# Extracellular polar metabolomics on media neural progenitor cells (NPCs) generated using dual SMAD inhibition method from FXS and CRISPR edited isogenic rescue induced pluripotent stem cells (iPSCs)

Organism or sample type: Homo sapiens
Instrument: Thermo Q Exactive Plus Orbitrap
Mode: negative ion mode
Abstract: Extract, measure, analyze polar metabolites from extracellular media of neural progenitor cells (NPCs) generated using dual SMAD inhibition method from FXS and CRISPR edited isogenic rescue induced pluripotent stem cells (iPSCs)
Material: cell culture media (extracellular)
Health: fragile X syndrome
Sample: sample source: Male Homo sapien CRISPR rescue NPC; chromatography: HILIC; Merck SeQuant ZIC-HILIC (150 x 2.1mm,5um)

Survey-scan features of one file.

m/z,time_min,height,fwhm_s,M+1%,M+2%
190.073,5.17,5.2e5,9,-,-
150.030,5.17,4.9e5,6,-,-
214.073,5.17,4.9e5,6,-,-
156.056,5.17,4.9e5,6,-,-
135.055,5.17,4.8e5,7,-,-
116.024,5.17,4.8e5,6,-,-
188.057,5.17,4.8e5,6,-,-
135.030,5.17,4.6e5,16,-,-
89.014,5.17,4.6e5,9,-,-
212.094,5.17,4.5e5,9,-,-
164.046,5.17,4.5e5,9,-,-
108.055,5.17,4.4e5,10,-,-
161.082,5.17,4.3e5,6,-,-
89.018,5.17,4.2e5,19,-,-
135.066,5.17,4.1e5,4,-,-
191.093,5.17,4.0e5,6,-,-
134.071,5.17,4.0e5,10,-,-
166.061,5.17,4.0e5,6,-,-
185.082,5.17,4.0e5,7,-,-
123.019,5.17,4.0e5,9,-,-
158.071,5.17,3.9e5,6,-,-
196.062,5.17,3.9e5,6,-,-
120.019,5.17,3.7e5,6,-,-
165.077,5.17,3.6e5,9,-,-
200.057,5.17,3.6e5,6,-,-
201.077,5.17,3.5e5,9,-,-
174.066,5.17,3.5e5,9,-,-
164.082,5.17,3.5e5,7,-,-
203.093,5.17,3.4e5,6,-,-
226.073,5.17,3.2e5,4,-,-
113.034,5.17,3.0e5,10,-,-
176.046,5.17,2.9e5,6,-,-
152.045,5.17,2.9e5,9,-,-
205.073,5.17,2.9e5,6,-,-
148.062,5.17,2.9e5,4,-,-
178.061,5.17,2.8e5,6,-,-
239.105,5.17,2.8e5,4,-,-
255.100,5.17,2.7e5,3,-,-
138.030,5.17,2.6e5,10,-,-
230.104,5.17,2.5e5,3,-,-
176.082,5.17,2.5e5,4,-,-
243.100,5.17,2.5e5,7,-,-
223.073,5.17,2.4e5,4,-,-
232.084,5.17,2.2e5,4,-,-
227.104,5.17,2.1e5,4,-,-
211.073,5.17,2.1e5,6,-,-
229.084,5.17,2.1e5,6,-,-
240.089,5.17,2.1e5,3,-,-
188.093,5.17,2.1e5,9,-,-
146.045,5.17,2.1e5,9,-,-
115.029,5.17,2.1e5,6,-,-
199.062,5.17,2.1e5,13,-,-
241.084,5.17,2.0e5,4,-,-
162.030,5.17,2.0e5,11,-,-
203.057,5.17,2.0e5,9,-,-
252.100,5.17,2.0e5,4,-,-
242.105,5.17,1.9e5,4,-,-
213.077,5.17,1.9e5,9,-,-
257.116,5.17,1.8e5,4,-,-
253.084,5.17,1.7e5,4,-,-
72.992,5.17,1.6e5,14,-,-
264.100,5.17,1.5e5,4,-,-
117.045,5.17,1.5e5,9,-,-
149.071,5.17,1.4e5,7,-,-
266.116,5.17,1.2e5,4,-,-
270.111,5.17,1.2e5,4,-,-
282.111,5.17,1.1e5,4,-,-
234.099,5.17,1.1e5,4,-,-
258.100,5.17,1.1e5,4,-,-
250.085,5.17,1.0e5,4,-,-
174.040,5.17,9.8e4,13,-,-
257.079,5.17,9.8e4,4,-,-
238.084,5.17,9.7e4,6,-,-
239.069,5.17,9.7e4,4,-,-
226.109,5.17,9.7e4,6,-,-
238.073,5.17,9.5e4,4,-,-
296.127,5.17,9.4e4,4,-,-
272.126,5.17,9.4e4,6,-,-
231.100,5.17,8.8e4,10,-,-
285.111,5.17,8.8e4,4,-,-
254.105,5.17,8.7e4,4,-,-
281.115,5.17,8.4e4,4,-,-
229.109,5.17,8.3e4,4,-,-
224.057,5.17,8.2e4,4,-,-
268.095,5.17,7.9e4,10,-,-
249.089,5.17,7.7e4,21,-,-
276.100,5.17,7.5e4,4,-,-
256.121,5.17,7.4e4,4,-,-
256.084,5.17,7.2e4,6,-,-
241.120,5.17,6.8e4,6,-,-
308.127,5.17,6.7e4,4,-,-
254.116,5.17,6.6e4,4,-,-
280.131,5.17,6.5e4,4,-,-
503.014,5.17,6.4e4,13,-,-
253.067,5.17,5.5e4,13,-,-
71.012,5.19,5.7e5,16,-,-
111.055,5.19,3.2e5,6,-,-
97.039,5.19,2.8e5,7,-,-
194.939,5.19,2.3e5,21,-,-
226.083,5.19,1.6e5,10,-,-
115.019,5.19,1.4e5,10,-,-
140.071,5.19,1.2e5,44,-,-
425.036,5.19,8.9e4,11,-,-
220.101,5.19,7.9e4,4,-,-
273.053,5.19,6.7e4,6,-,-
304.946,5.19,6.5e4,7,-,-
413.966,5.19,5.5e4,10,-,-
304.053,5.21,3.7e5,7,14,15
205.159,5.21,1.4e5,14,-,-
130.050,5.21,9.3e4,16,-,-
328.925,5.21,5.8e4,21,-,-
326.035,5.22,5.8e4,10,-,-
283.164,5.24,1.9e5,7,9,-
241.072,5.24,7.0e4,109,-,-
139.039,5.24,6.9e4,10,-,-
223.061,5.24,5.5e4,4,-,-
314.931,5.26,1.3e5,8,-,-
136.998,5.26,1.2e5,13,-,-
100.984,5.26,9.3e4,7,-,-
126.055,5.26,8.0e4,13,-,-
157.086,5.26,7.6e4,9,-,-
391.909,5.27,1.6e5,7,18,11
248.057,5.27,5.5e4,7,-,-
313.931,5.28,6.5e5,7,-,-
103.039,5.28,4.9e5,21,-,-
89.034,5.28,1.8e5,6,-,-
315.928,5.28,8.6e4,8,-,-
168.049,5.28,7.9e4,10,-,-
295.921,5.28,7.9e4,6,-,-
299.066,5.28,6.7e4,7,-,-
390.168,5.29,7.2e4,7,-,-
235.953,5.31,6.5e5,10,-,-
322.069,5.31,3.9e5,9,-,-
131.083,5.31,1.0e5,9,-,-
284.027,5.31,7.1e4,13,-,-
329.085,5.31,6.8e4,4,-,-
567.012,5.31,9.1e4,6,-,-
489.035,5.33,5.0e5,4,21,14
94.982,5.33,1.0e5,6,-,-
126.027,5.33,1.0e5,8,-,-
138.055,5.33,9.1e4,13,-,-
404.105,5.33,7.2e4,10,-,-
419.043,5.34,9.0e4,6,-,-
93.033,5.36,6.6e5,61,-,-
129.018,5.36,1.9e5,7,-,-
151.039,5.36,1.0e5,11,-,-
105.018,5.36,9.1e4,9,-,-
121.028,5.38,1.6e5,6,-,-
158.071,5.38,1.6e5,11,-,-
155.035,5.38,1.4e5,6,-,-
188.093,5.38,1.1e5,10,-,-
169.051,5.38,9.9e4,7,-,-
172.070,5.38,9.0e4,6,-,-
338.043,5.38,8.5e4,6,-,-
549.014,5.38,8.3e4,6,-,-
189.041,5.38,8.1e4,7,-,-
154.086,5.38,8.1e4,6,-,-
153.030,5.38,7.9e4,7,-,-
263.105,5.38,5.8e4,4,-,-
80.964,5.40,7.0e5,7,-,-
130.040,5.40,6.7e5,10,-,-
121.040,5.40,6.4e5,16,-,-
579.208,5.40,2.5e5,7,-,-
96.984,5.40,2.0e5,67,-,-
174.066,5.40,1.6e5,7,-,-
109.028,5.40,1.3e5,16,-,-
127.039,5.40,9.9e4,13,-,-
170.046,5.40,9.5e4,6,-,-
103.998,5.40,8.9e4,6,-,-
548.196,5.40,8.5e4,6,-,-
504.189,5.40,7.5e4,4,-,-
237.139,5.40,6.3e4,4,-,-
275.048,5.41,1.3e5,4,-,-
491.131,5.41,1.1e5,7,-,-
112.050,5.43,1.9e5,18,-,-
148.062,5.43,1.5e5,10,-,-
185.111,5.43,1.4e5,13,-,-
182.046,5.43,9.8e4,6,-,-
237.057,5.45,6.5e5,4,-,-
237.051,5.45,3.0e5,4,-,-
114.055,5.45,1.8e5,10,-,-
78.965,5.47,2.8e5,64,-,-
119.060,5.47,2.4e5,8,-,-
97.180,5.50,2.5e5,6,-,-
193.064,5.50,2.4e5,7,-,-
96.976,5.54,7.0e5,21,-,-
448.180,5.55,5.9e5,26,-,-
136.005,5.57,3.9e5,7,-,-
81.950,5.59,2.7e5,14,-,-
951.389,5.61,5.8e5,14,-,-
498.176,5.61,5.3e5,24,-,-
93.970,5.61,5.1e5,14,-,-
118.798,5.61,3.2e5,14,-,-
235.327,5.61,2.5e5,7,-,-
241.086,5.61,2.4e5,11,-,-
241.091,5.64,5.2e5,12,-,-
130.088,5.64,3.6e5,13,-,-
97.180,5.66,3.3e5,13,-,-
240.084,5.67,4.1e5,14,-,-
237.977,5.67,2.0e5,6,-,-
133.050,5.71,4.5e5,6,-,-
129.031,5.73,3.8e5,13,-,-
80.964,5.78,7.0e5,13,-,-
237.057,5.80,5.1e5,5,-,-
92.974,5.80,1.6e5,27,-,-
260.077,5.80,8.4e4,6,-,-
157.086,5.80,7.9e4,6,-,-
337.017,5.81,1.2e5,7,-,-
277.071,5.81,1.1e5,8,-,-
516.224,5.83,4.5e5,10,-,-
147.029,5.83,1.1e5,11,-,-
275.048,5.83,9.6e4,27,-,-
241.217,5.83,8.3e4,4,-,-
229.084,5.83,9.4e4,7,-,-
133.051,5.85,7.1e5,6,-,-
89.013,5.85,2.3e5,24,-,-
225.089,5.85,2.1e5,6,-,-
255.100,5.85,1.8e5,4,-,-
228.089,5.85,1.6e5,3,-,-
243.099,5.85,1.1e5,5,-,-
232.084,5.85,1.0e5,7,-,-
108.977,5.85,8.3e4,6,-,-
158.060,5.85,6.5e4,10,-,-
477.115,5.85,5.7e4,4,-,-
517.227,5.85,1.0e5,7,-,-
74.006,5.87,1.3e5,16,-,-
434.110,5.87,1.3e5,7,-,-
425.172,5.87,5.8e4,6,-,-
430.186,5.88,7.7e4,10,-,-
106.980,5.90,3.9e5,8,-,-
126.019,5.90,3.4e5,13,-,-
94.976,5.90,1.7e5,6,-,-
205.159,5.90,1.5e5,100,-,-
94.991,5.90,1.1e5,7,-,-
154.050,5.90,6.4e4,6,-,-
150.041,5.90,6.1e4,10,-,-
80.964,5.92,6.8e5,7,-,-
176.001,5.92,4.6e5,13,-,-
79.956,5.92,2.7e5,17,-,-
187.072,5.92,9.4e4,19,-,-
185.111,5.92,9.1e4,57,-,-
149.993,5.92,6.3e4,6,-,-
579.208,5.92,4.3e5,24,-,-
144.029,5.94,3.6e5,16,-,-
315.069,5.94,1.6e5,13,-,-
108.977,5.94,1.0e5,9,-,-
108.995,5.94,6.3e4,9,-,-
352.064,5.95,1.9e5,12,-,-
419.043,5.95,1.3e5,10,-,-
302.001,5.95,1.2e5,9,-,-
549.014,5.95,1.1e5,9,-,-
196.010,5.97,2.3e5,14,-,-
383.057,5.97,7.1e4,17,-,-
126.986,5.97,5.6e4,7,-,-
513.146,5.97,2.9e5,21,-,-
322.009,5.97,5.8e4,10,-,-
137.035,5.99,4.1e5,24,-,-
133.059,5.99,1.8e5,20,-,-
499.168,5.99,1.6e5,17,-,-
109.028,5.99,1.0e5,100,-,-
215.093,5.99,8.1e4,11,-,-
369.976,5.99,7.7e4,10,-,-
117.055,5.99,5.6e4,9,-,-
580.212,6.00,1.2e5,21,-,-
414.055,6.00,9.2e4,13,-,-
519.155,6.00,7.3e4,13,-,-
80.964,6.01,7.2e5,7,-,-
183.067,6.01,2.1e5,26,-,-
110.043,6.01,1.8e5,14,-,-
203.093,6.01,1.6e5,21,-,-
135.066,6.01,1.5e5,14,-,-
162.030,6.01,1.1e5,24,-,-
148.990,6.01,1.1e5,47,-,-
171.102,6.01,1.0e5,96,-,-
185.046,6.01,1.0e5,23,-,-
227.104,6.01,1.0e5,7,-,-
189.041,6.01,8.8e4,6,-,-
471.024,6.01,8.8e4,15,-,-
115.050,6.01,8.3e4,9,-,-
74.992,6.01,7.2e4,13,-,-
215.056,6.01,6.5e4,10,-,-
101.060,6.04,2.0e5,103,-,-
116.034,6.04,2.0e5,24,-,-
108.044,6.04,1.3e5,99,-,-
149.994,6.04,7.4e4,10,-,-
504.189,6.04,1.2e5,44,-,-
186.078,6.06,7.1e5,17,-,-
147.067,6.06,6.4e5,16,-,-
175.062,6.06,6.0e5,17,-,-
81.044,6.06,5.7e5,60,-,-
124.050,6.06,5.2e5,17,-,-
172.062,6.06,4.4e5,17,-,-
95.024,6.06,3.9e5,17,-,-
177.077,6.06,3.5e5,16,-,-
158.046,6.06,3.3e5,14,-,-
190.073,6.06,3.3e5,17,-,-
119.024,6.06,3.1e5,26,-,-
138.066,6.06,3.0e5,14,-,-
133.040,6.06,3.0e5,20,-,-
135.030,6.06,2.7e5,17,-,-
150.030,6.06,2.6e5,16,-,-
135.055,6.06,2.3e5,17,-,-
120.019,6.06,2.3e5,14,-,-
161.082,6.06,1.8e5,23,-,-
199.073,6.06,1.8e5,16,-,-
174.066,6.06,1.7e5,17,-,-
200.057,6.06,1.6e5,20,-,-
243.100,6.06,1.6e5,3,-,-
230.104,6.06,1.5e5,16,-,-
93.045,6.06,1.5e5,13,-,-
147.030,6.06,1.5e5,10,-,-
137.046,6.06,1.4e5,7,-,-
205.073,6.06,1.3e5,13,-,-
176.046,6.06,1.2e5,16,-,-
203.057,6.06,1.2e5,16,-,-
118.003,6.06,1.1e5,19,-,-
94.991,6.06,1.0e5,10,-,-
79.029,6.06,1.0e5,13,-,-
144.066,6.06,9.6e4,14,-,-
96.968,6.06,9.4e4,20,-,-
151.062,6.06,9.4e4,10,-,-
147.055,6.06,8.3e4,21,-,-
212.057,6.06,8.1e4,11,-,-
165.066,6.06,7.7e4,29,-,-
138.019,6.06,7.3e4,19,-,-
138.055,6.06,7.1e4,11,-,-
415.028,6.06,6.9e4,21,-,-
257.115,6.06,6.5e4,9,-,-
154.050,6.06,6.5e4,7,-,-
178.072,6.06,6.5e4,7,-,-
266.116,6.06,6.4e4,4,-,-
136.998,6.06,6.1e4,11,-,-
549.000,6.07,7.8e4,15,23,-
644.989,6.07,7.1e4,20,36,-
337.051,6.07,6.1e4,21,-,-
123.055,6.09,6.2e5,30,-,-
150.066,6.09,6.0e5,17,-,-
107.024,6.09,5.7e5,14,-,-
82.040,6.09,5.3e5,16,-,-
110.035,6.09,4.4e5,17,-,-
189.077,6.09,4.1e5,16,-,-
109.003,6.09,3.9e5,104,-,-
149.046,6.09,3.8e5,34,-,-
162.066,6.09,3.8e5,17,-,-
146.071,6.09,3.2e5,27,-,-
86.023,6.09,3.1e5,36,-,-
125.034,6.09,3.1e5,17,-,-
213.089,6.09,3.0e5,26,-,-
146.035,6.09,2.9e5,24,-,-
114.018,6.09,2.4e5,17,-,-
116.024,6.09,2.2e5,26,-,-
134.071,6.09,2.0e5,16,-,-
96.055,6.09,2.0e5,24,-,-
111.055,6.09,1.9e5,14,-,-
76.003,6.09,1.9e5,16,-,-
152.045,6.09,1.8e5,17,-,-
212.094,6.09,1.7e5,17,-,-
166.061,6.09,1.7e5,14,-,-
200.093,6.09,1.7e5,14,-,-
164.082,6.09,1.6e5,26,-,-
165.077,6.09,1.6e5,17,-,-
162.078,6.09,1.5e5,16,-,-
169.051,6.09,1.3e5,16,-,-
176.057,6.09,1.2e5,23,-,-
186.113,6.09,1.2e5,20,-,-
299.066,6.09,1.1e5,20,-,-
176.082,6.09,9.1e4,21,-,-
136.990,6.09,8.9e4,27,-,-
188.093,6.09,8.1e4,19,-,-
84.019,6.09,7.8e4,11,-,-
190.061,6.09,7.8e4,13,-,-
272.883,6.09,7.6e4,75,-,-
154.061,6.09,7.4e4,6,-,-
125.071,6.09,6.4e4,7,-,-
567.012,6.09,4.5e5,17,31,23
372.146,6.09,7.8e4,34,-,-
102.018,6.11,8.7e4,16,-,-
242.078,6.11,7.1e4,14,-,-
93.033,6.13,6.0e5,51,-,-
133.051,6.16,7.1e5,7,-,-
80.964,6.16,6.6e5,7,-,-
194.905,6.16,5.0e5,79,-,-
108.019,6.16,4.8e5,16,-,-
144.056,6.16,4.3e5,27,-,-
116.927,6.16,3.9e5,30,-,-
99.019,6.16,3.7e5,27,-,-
94.003,6.16,3.1e5,14,-,-
160.051,6.16,2.9e5,17,-,-
184.062,6.16,2.6e5,17,-,-
210.078,6.16,2.3e5,17,-,-
164.046,6.16,2.1e5,16,-,-
138.030,6.16,2.0e5,16,-,-
132.019,6.16,1.9e5,14,-,-
97.039,6.16,1.9e5,16,-,-
191.057,6.16,1.8e5,16,-,-
146.054,6.16,1.7e5,16,-,-
113.034,6.16,1.6e5,30,-,-
177.041,6.16,1.4e5,16,-,-
178.061,6.16,1.3e5,16,-,-
115.014,6.16,1.2e5,14,-,-
